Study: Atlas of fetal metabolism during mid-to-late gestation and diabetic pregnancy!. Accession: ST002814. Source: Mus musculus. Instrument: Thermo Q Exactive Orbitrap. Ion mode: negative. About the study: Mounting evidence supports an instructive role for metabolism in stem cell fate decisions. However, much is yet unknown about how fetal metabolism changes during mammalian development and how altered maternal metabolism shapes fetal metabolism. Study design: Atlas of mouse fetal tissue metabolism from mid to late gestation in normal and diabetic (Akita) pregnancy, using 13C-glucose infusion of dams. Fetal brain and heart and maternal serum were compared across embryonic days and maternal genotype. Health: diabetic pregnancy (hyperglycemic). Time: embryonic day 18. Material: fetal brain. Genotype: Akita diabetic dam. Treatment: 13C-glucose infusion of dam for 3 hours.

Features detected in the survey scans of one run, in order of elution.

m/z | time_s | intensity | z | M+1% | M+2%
320.085 | 750 | 1.7e5 | - | - | -
320.098 | 750 | 1.4e5 | - | - | -
319.991 | 750 | 1.3e5 | - | - | -
173.007 | 750 | 1.0e5 | - | - | -
320.008 | 750 | 1.0e5 | - | - | -
320.091 | 750 | 8.8e4 | - | - | -
306.063 | 750 | 5.3e4 | - | - | -
490.122 | 750 | 5.1e4 | - | - | -
182.946 | 750 | 3.5e4 | - | - | -
138.032 | 750 | 3.5e4 | - | - | -
346.056 | 750 | 3.2e4 | - | - | -
75.513 | 750 | 3.2e4 | - | - | -
86.023 | 750 | 3.2e4 | - | - | -
321.128 | 750 | 3.1e4 | - | - | -
182.979 | 750 | 3.0e4 | - | - | -
258.060 | 750 | 2.8e4 | - | - | -
307.066 | 750 | 2.7e4 | - | - | -
301.987 | 750 | 2.7e4 | - | - | -
160.024 | 750 | 2.3e4 | - | - | -
126.054 | 750 | 2.0e4 | - | - | -
113.023 | 750 | 1.8e4 | - | - | -
521.545 | 750 | 1.8e4 | - | - | -
144.065 | 750 | 1.4e4 | - | - | -
99.007 | 750 | 1.3e4 | - | - | -
221.180 | 750 | 1.1e4 | - | - | -
72.007 | 750 | 1.0e4 | - | - | -
424.033 | 753 | 1.9e5 | 1 | 16 | -
984.176 | 753 | 1.9e5 | 1 | 44 | 17
80.015 | 753 | 1.6e5 | - | - | -
71.238 | 753 | 1.4e5 | - | - | -
284.039 | 753 | 1.4e5 | 1 | 11 | -
325.077 | 753 | 1.3e5 | - | - | -
679.078 | 753 | 1.2e5 | 1 | 30 | -
531.146 | 753 | 1.1e5 | 1 | 25 | -
196.060 | 753 | 1.0e5 | - | - | -
94.991 | 753 | 9.7e4 | - | - | -
150.520 | 753 | 9.1e4 | - | - | -
380.027 | 753 | 8.3e4 | - | - | -
665.087 | 753 | 6.7e4 | 1 | 25 | -
129.027 | 753 | 6.4e4 | - | - | -
701.059 | 753 | 5.6e4 | 1 | 38 | -
326.080 | 753 | 5.6e4 | - | - | -
73.680 | 753 | 5.2e4 | - | - | -
852.215 | 753 | 5.0e4 | 1 | 52 | -
362.028 | 753 | 5.0e4 | - | - | -
417.990 | 753 | 4.6e4 | - | - | -
107.520 | 753 | 4.1e4 | - | - | -
71.236 | 753 | 3.7e4 | - | - | -
129.515 | 753 | 3.6e4 | - | - | -
71.349 | 753 | 3.3e4 | - | - | -
196.035 | 753 | 3.3e4 | - | - | -
213.062 | 753 | 3.3e4 | - | - | -
327.083 | 753 | 3.0e4 | - | - | -
362.016 | 753 | 2.9e4 | - | - | -
106.531 | 753 | 2.5e4 | - | - | -
198.039 | 753 | 2.4e4 | - | - | -
501.014 | 753 | 2.3e4 | - | - | -
230.984 | 753 | 2.2e4 | - | - | -
152.070 | 753 | 2.0e4 | - | - | -
80.266 | 753 | 1.9e4 | - | - | -
441.021 | 753 | 1.8e4 | - | - | -
73.679 | 753 | 1.7e4 | - | - | -
182.941 | 753 | 1.6e4 | - | - | -
100.039 | 753 | 1.6e4 | - | - | -
136.038 | 753 | 1.4e4 | - | - | -
478.002 | 753 | 1.2e4 | - | - | -
127.038 | 753 | 1.1e4 | - | - | -
156.011 | 753 | 1.1e4 | - | - | -
145.085 | 753 | 1.0e4 | - | - | -
343.045 | 757 | 1.7e5 | 1 | 22 | -
342.030 | 757 | 1.5e5 | 1 | 20 | 14
358.007 | 757 | 8.4e4 | - | - | -
398.036 | 757 | 5.6e4 | - | - | -
761.086 | 757 | 4.8e4 | - | - | -
301.994 | 757 | 4.8e4 | - | - | -
423.037 | 757 | 4.5e4 | - | - | -
874.195 | 757 | 3.8e4 | - | - | -
783.066 | 757 | 3.0e4 | - | - | -
161.532 | 757 | 2.6e4 | - | - | -
687.069 | 757 | 2.6e4 | - | - | -
236.172 | 757 | 2.2e4 | - | - | -
441.981 | 757 | 2.1e4 | - | - | -
89.041 | 757 | 2.0e4 | - | - | -
88.002 | 757 | 1.9e4 | - | - | -
114.956 | 757 | 1.8e4 | - | - | -
171.076 | 757 | 1.7e4 | - | - | -
264.159 | 757 | 1.5e4 | - | - | -
269.211 | 757 | 1.5e4 | - | - | -
502.010 | 760 | 6.1e4 | - | - | -
707.070 | 760 | 5.5e4 | - | - | -
182.937 | 760 | 5.0e4 | - | - | -
306.165 | 760 | 4.9e4 | - | - | -
723.041 | 760 | 3.7e4 | - | - | -
244.165 | 760 | 3.4e4 | - | - | -
182.950 | 760 | 2.6e4 | - | - | -
360.040 | 760 | 2.5e4 | - | - | -
535.992 | 760 | 1.7e4 | - | - | -
169.121 | 760 | 1.5e4 | - | - | -
172.096 | 760 | 1.2e4 | - | - | -
440.005 | 764 | 5.4e4 | 1 | 30 | -
575.111 | 764 | 2.7e4 | - | - | -
379.987 | 764 | 2.5e4 | - | - | -
130.040 | 764 | 1.4e4 | - | - | -
199.096 | 764 | 1.3e4 | - | - | -
135.019 | 764 | 9.9e3 | - | - | -
386.006 | 767 | 6.0e4 | - | - | -
364.011 | 767 | 5.9e4 | 1 | 31 | -
265.056 | 767 | 3.8e4 | - | - | -
461.986 | 767 | 3.7e4 | - | - | -
379.999 | 767 | 2.8e4 | - | - | -
184.951 | 767 | 2.2e4 | - | - | -
385.993 | 767 | 2.0e4 | - | - | -
483.983 | 767 | 2.0e4 | - | - | -
254.980 | 767 | 1.8e4 | - | - | -
184.987 | 767 | 1.8e4 | - | - | -
407.987 | 767 | 1.2e4 | - | - | -
214.069 | 767 | 9.5e3 | - | - | -
170.995 | 770 | 1.2e5 | - | - | -
516.154 | 770 | 4.3e4 | - | - | -
494.171 | 770 | 4.2e4 | - | - | -
140.070 | 770 | 2.8e4 | - | - | -
285.036 | 770 | 1.8e4 | - | - | -
313.184 | 770 | 1.4e4 | - | - | -
291.054 | 770 | 9.5e3 | - | - | -
195.904 | 773 | 1.5e5 | - | - | -
272.882 | 773 | 9.8e4 | - | - | -
192.910 | 773 | 4.4e4 | - | - | -
112.935 | 773 | 3.8e4 | - | - | -
196.901 | 773 | 3.0e4 | - | - | -
538.136 | 773 | 2.5e4 | - | - | -
273.881 | 773 | 2.5e4 | - | - | -
290.892 | 773 | 2.1e4 | - | - | -
411.087 | 773 | 1.9e4 | - | - | -
319.061 | 777 | 5.0e4 | - | - | -
341.190 | 777 | 2.8e4 | - | - | -
343.061 | 777 | 2.4e4 | - | - | -
195.049 | 777 | 1.8e4 | - | - | -
194.944 | 777 | 1.4e4 | - | - | -
336.896 | 777 | 1.1e4 | - | - | -
118.931 | 777 | 9.8e3 | - | - | -
145.060 | 777 | 9.2e3 | - | - | -
347.214 | 780 | 5.0e4 | - | - | -
362.145 | 780 | 3.0e4 | - | - | -
211.058 | 780 | 2.3e4 | - | - | -
156.076 | 780 | 1.7e4 | - | - | -
173.109 | 780 | 1.5e4 | - | - | -
361.148 | 780 | 1.3e4 | - | - | -
131.081 | 783 | 1.6e5 | 1 | 7 | -
235.077 | 783 | 9.3e4 | 1 | 10 | -
369.195 | 783 | 7.7e4 | - | - | -
154.945 | 783 | 7.4e4 | - | - | -
293.061 | 783 | 6.4e4 | - | - | -
279.067 | 783 | 6.1e4 | - | - | -
173.956 | 783 | 5.9e4 | - | - | -
384.190 | 783 | 5.3e4 | 1 | 14 | -
271.080 | 783 | 5.0e4 | - | - | -
213.083 | 783 | 4.9e4 | - | - | -
229.060 | 783 | 4.4e4 | - | - | -
178.058 | 783 | 4.2e4 | - | - | -
253.075 | 783 | 4.0e4 | - | - | -
257.085 | 783 | 3.9e4 | - | - | -
174.100 | 783 | 3.6e4 | - | - | -
315.043 | 783 | 3.2e4 | - | - | -
295.032 | 783 | 2.7e4 | - | - | -
391.177 | 783 | 2.5e4 | - | - | -
251.092 | 783 | 1.6e4 | - | - | -
315.031 | 783 | 1.3e4 | - | - | -
337.025 | 783 | 1.3e4 | - | - | -
295.041 | 783 | 1.2e4 | - | - | -
407.046 | 783 | 1.1e4 | - | - | -
176.113 | 783 | 1.1e4 | - | - | -
251.051 | 783 | 1.1e4 | - | - | -
222.083 | 783 | 9.3e3 | - | - | -
445.190 | 783 | 9.3e3 | - | - | -
317.022 | 783 | 9.2e3 | - | - | -
182.954 | 787 | 6.5e4 | - | - | -
232.923 | 787 | 6.2e4 | - | - | -
301.049 | 787 | 6.0e4 | - | - | -
319.047 | 787 | 2.1e4 | - | - | -
154.060 | 787 | 1.9e4 | - | - | -
335.024 | 787 | 1.8e4 | - | - | -
182.941 | 787 | 1.6e4 | - | - | -
341.041 | 787 | 1.0e4 | - | - | -
174.953 | 790 | 3.9e4 | - | - | -
308.056 | 790 | 3.5e4 | - | - | -
182.976 | 790 | 1.7e4 | - | - | -
153.065 | 794 | 2.3e4 | - | - | -
317.872 | 794 | 2.1e4 | - | - | -
216.926 | 794 | 1.8e4 | - | - | -
220.934 | 794 | 1.7e4 | - | - | -
240.869 | 794 | 1.5e4 | - | - | -
173.044 | 794 | 1.1e4 | - | - | -
180.950 | 797 | 1.4e4 | - | - | -
307.993 | 797 | 1.1e4 | - | - | -
254.980 | 797 | 9.3e3 | - | - | -
196.927 | 804 | 1.4e4 | - | - | -
238.887 | 804 | 9.3e3 | - | - | -
471.084 | 807 | 3.4e4 | - | - | -
152.925 | 807 | 1.9e4 | - | - | -
276.931 | 807 | 1.6e4 | - | - | -
185.026 | 807 | 1.0e4 | - | - | -
449.102 | 811 | 1.8e5 | 1 | 28 | 23
224.047 | 811 | 3.7e4 | 2 | 29 | -
176.940 | 811 | 3.6e4 | - | - | -
136.960 | 811 | 3.1e4 | - | - | -
298.912 | 811 | 2.2e4 | - | - | -
192.918 | 811 | 2.2e4 | - | - | -
493.067 | 811 | 1.3e4 | - | - | -
307.077 | 811 | 1.1e4 | - | - | -
209.100 | 814 | 4.4e4 | - | - | -
249.093 | 814 | 1.3e4 | - | - | -
158.942 | 821 | 5.6e4 | - | - | -
136.948 | 821 | 2.8e4 | - | - | -
258.919 | 821 | 1.7e4 | - | - | -
240.888 | 821 | 9.7e3 | - | - | -
118.950 | 825 | 4.8e4 | - | - | -
182.981 | 825 | 1.7e4 | - | - | -
236.920 | 825 | 1.1e4 | - | - | -
242.912 | 825 | 9.8e3 | - | - | -
180.987 | 825 | 9.8e3 | - | - | -
286.012 | 828 | 2.0e4 | - | - | -
322.846 | 832 | 2.3e4 | - | - | -
138.930 | 832 | 1.9e4 | - | - | -
388.818 | 832 | 1.5e4 | - | - | -
278.870 | 832 | 1.3e4 | - | - | -
316.829 | 832 | 1.2e4 | - | - | -
340.845 | 832 | 1.0e4 | - | - | -
260.872 | 836 | 1.8e5 | - | - | -
118.940 | 836 | 1.1e5 | - | - | -
282.854 | 836 | 6.7e4 | - | - | -
174.945 | 836 | 2.9e4 | - | - | -
300.852 | 836 | 2.7e4 | - | - | -
358.848 | 836 | 2.2e4 | - | - | -
471.959 | 836 | 1.7e4 | - | - | -
378.841 | 836 | 1.7e4 | - | - | -
276.846 | 836 | 1.6e4 | - | - | -
240.894 | 836 | 1.5e4 | - | - | -
380.830 | 836 | 1.5e4 | - | - | -
280.859 | 836 | 1.3e4 | - | - | -
298.828 | 836 | 1.1e4 | - | - | -
146.919 | 836 | 1.0e4 | - | - | -
182.941 | 839 | 9.8e3 | - | - | -
282.904 | 839 | 9.7e3 | - | - | -
273.889 | 839 | 9.2e3 | - | - | -
139.005 | 846 | 2.2e4 | - | - | -
94.969 | 846 | 9.2e3 | - | - | -
123.945 | 853 | 3.9e4 | - | - | -
105.934 | 853 | 3.4e4 | - | - | -
235.952 | 853 | 2.9e4 | - | - | -
158.923 | 856 | 1.7e5 | - | - | -
340.838 | 856 | 1.4e5 | - | - | -
362.820 | 856 | 4.9e4 | - | - | -
358.836 | 856 | 3.3e4 | - | - | -
380.817 | 856 | 2.2e4 | - | - | -
384.802 | 856 | 1.8e4 | - | - | -
320.860 | 856 | 1.5e4 | - | - | -
438.814 | 856 | 1.3e4 | - | - | -
218.897 | 856 | 1.3e4 | - | - | -
186.902 | 856 | 1.2e4 | - | - | -
360.824 | 856 | 1.2e4 | - | - | -
438.801 | 856 | 1.1e4 | - | - | -
356.802 | 856 | 9.9e3 | - | - | -
460.796 | 856 | 9.8e3 | - | - | -
99.007 | 856 | 9.7e3 | - | - | -
178.913 | 860 | 3.6e4 | - | - | -
184.936 | 860 | 1.7e4 | - | - | -
551.925 | 860 | 1.4e4 | - | - | -
229.888 | 860 | 1.1e4 | - | - | -
182.929 | 864 | 3.2e4 | - | - | -
416.831 | 864 | 1.1e4 | - | - | -
182.998 | 864 | 1.1e4 | - | - | -
184.988 | 867 | 1.6e4 | - | - | -
237.870 | 867 | 9.5e3 | - | - | -
182.896 | 874 | 4.1e4 | - | - | -
134.971 | 874 | 2.5e4 | - | - | -
208.933 | 874 | 1.4e4 | - | - | -
184.893 | 874 | 1.4e4 | - | - | -
258.890 | 874 | 1.4e4 | - | - | -
174.916 | 874 | 1.2e4 | - | - | -
290.015 | 878 | 1.7e4 | - | - | -
182.955 | 881 | 5.8e4 | - | - | -
183.027 | 881 | 3.0e4 | - | - | -
106.039 | 881 | 1.3e4 | - | - | -
250.035 | 885 | 7.5e4 | - | - | -
123.945 | 888 | 4.7e4 | - | - | -
194.938 | 888 | 1.7e4 | - | - | -
165.941 | 888 | 1.2e4 | - | - | -
115.919 | 888 | 1.2e4 | - | - | -
398.822 | 892 | 8.0e4 | - | - | -
209.891 | 892 | 2.8e4 | - | - | -
420.804 | 892 | 1.6e4 | - | - | -
198.907 | 892 | 1.6e4 | - | - | -
420.791 | 892 | 1.2e4 | - | - | -
438.801 | 892 | 1.0e4 | - | - | -
408.888 | 892 | 9.3e3 | - | - | -
188.091 | 895 | 1.0e4 | - | - | -
141.964 | 899 | 1.7e4 | - | - | -
150.936 | 902 | 1.0e4 | - | - | -
132.982 | 909 | 2.3e4 | - | - | -
182.898 | 913 | 2.8e4 | - | - | -
215.046 | 917 | 1.5e4 | - | - | -
184.985 | 920 | 1.1e4 | - | - | -
83.992 | 920 | 1.0e4 | - | - | -
206.045 | 924 | 9.5e4 | - | - | -
478.788 | 924 | 9.6e3 | - | - | -
142.961 | 927 | 1.8e4 | - | - | -
76.990 | 927 | 1.1e4 | - | - | -
430.870 | 927 | 1.1e4 | - | - | -
99.005 | 927 | 9.7e3 | - | - | -
182.955 | 931 | 5.9e4 | - | - | -
268.070 | 931 | 3.1e4 | - | - | -
172.975 | 931 | 1.8e4 | - | - | -
182.954 | 934 | 5.4e4 | - | - | -
182.934 | 934 | 4.4e4 | - | - | -
148.960 | 941 | 2.3e4 | - | - | -
238.947 | 941 | 1.5e4 | - | - | -
156.947 | 941 | 1.2e4 | - | - | -
284.047 | 941 | 9.7e3 | - | - | -
140.964 | 944 | 1.2e5 | - | - | -
190.917 | 944 | 1.0e4 | - | - | -
182.930 | 951 | 3.1e4 | - | - | -
152.969 | 951 | 1.1e4 | - | - | -
213.184 | 954 | 9.8e3 | - | - | -
344.851 | 954 | 9.4e3 | - | - | -
406.900 | 958 | 7.9e4 | - | - | -
354.876 | 958 | 4.9e4 | - | - | -
280.904 | 958 | 2.2e4 | - | - | -
414.842 | 958 | 1.8e4 | - | - | -
240.021 | 958 | 9.6e3 | - | - | -
272.915 | 961 | 1.2e4 | - | - | -
168.959 | 965 | 2.5e4 | - | - | -
288.894 | 965 | 1.8e4 | - | - | -
315.883 | 965 | 1.3e4 | - | - | -
355.096 | 965 | 1.0e4 | - | - | -
174.973 | 965 | 9.8e3 | - | - | -
407.899 | 968 | 1.6e4 | - | - | -
305.992 | 968 | 1.6e4 | - | - | -
330.920 | 968 | 1.6e4 | - | - | -
172.915 | 968 | 1.2e4 | - | - | -
156.938 | 968 | 1.2e4 | - | - | -
214.932 | 972 | 1.5e4 | - | - | -
297.151 | 972 | 1.4e4 | - | - | -
350.892 | 972 | 1.0e4 | - | - | -
182.996 | 975 | 1.7e4 | - | - | -
232.935 | 975 | 1.1e4 | - | - | -
256.889 | 975 | 1.1e4 | - | - | -
252.942 | 979 | 2.4e4 | - | - | -
234.925 | 979 | 1.2e4 | - | - | -
266.009 | 979 | 1.0e4 | - | - | -
388.889 | 979 | 9.5e3 | - | - | -
182.934 | 986 | 3.9e4 | - | - | -
288.069 | 986 | 1.4e4 | - | - | -
328.923 | 989 | 1.5e5 | - | - | -
154.958 | 989 | 4.7e4 | - | - | -
314.884 | 993 | 6.9e4 | - | - | -
183.027 | 993 | 4.2e4 | - | - | -
182.895 | 993 | 2.8e4 | - | - | -
185.026 | 993 | 1.3e4 | - | - | -
356.865 | 993 | 1.1e4 | - | - | -
256.914 | 993 | 1.0e4 | - | - | -
328.885 | 993 | 9.2e3 | - | - | -
184.892 | 993 | 9.2e3 | - | - | -
392.861 | 996 | 2.2e4 | - | - | -
312.908 | 996 | 1.3e4 | - | - | -
254.917 | 999 | 1.4e5 | - | - | -
292.915 | 999 | 1.7e4 | - | - | -
270.891 | 999 | 1.2e4 | - | - | -
388.851 | 999 | 1.0e4 | - | - | -
332.894 | 1003 | 3.4e4 | - | - | -
212.949 | 1003 | 1.9e4 | - | - | -
79.955 | 1003 | 1.4e4 | - | - | -
370.891 | 1003 | 9.9e3 | - | - | -
182.954 | 1006 | 5.5e4 | - | - | -
336.866 | 1006 | 2.3e4 | - | - | -
75.993 | 1006 | 1.2e4 | - | - | -
447.993 | 1006 | 1.1e4 | - | - | -
250.946 | 1010 | 2.1e5 | - | - | -
183.029 | 1010 | 2.4e4 | - | - | -
251.946 | 1010 | 2.3e4 | - | - | -
329.922 | 1010 | 2.3e4 | - | - | -
188.953 | 1010 | 1.6e4 | - | - | -
370.850 | 1010 | 1.0e4 | - | - | -
316.880 | 1010 | 9.9e3 | - | - | -
123.945 | 1013 | 3.8e4 | - | - | -
255.917 | 1013 | 1.7e4 | - | - | -
276.924 | 1013 | 1.3e4 | - | - | -
118.925 | 1013 | 1.3e4 | - | - | -
138.981 | 1013 | 1.1e4 | - | - | -
394.857 | 1013 | 1.1e4 | - | - | -
172.968 | 1016 | 2.0e5 | - | - | -
372.874 | 1016 | 1.7e4 | - | - | -
232.948 | 1016 | 1.5e4 | - | - | -
154.970 | 1023 | 2.7e4 | - | - | -
173.968 | 1023 | 1.3e4 | - | - | -
152.982 | 1027 | 2.4e4 | - | - | -
118.007 | 1027 | 1.4e4 | - | - | -
198.948 | 1027 | 1.3e4 | - | - | -
156.906 | 1030 | 2.5e4 | - | - | -
238.890 | 1030 | 1.4e4 | - | - | -
299.862 | 1030 | 1.0e4 | - | - | -
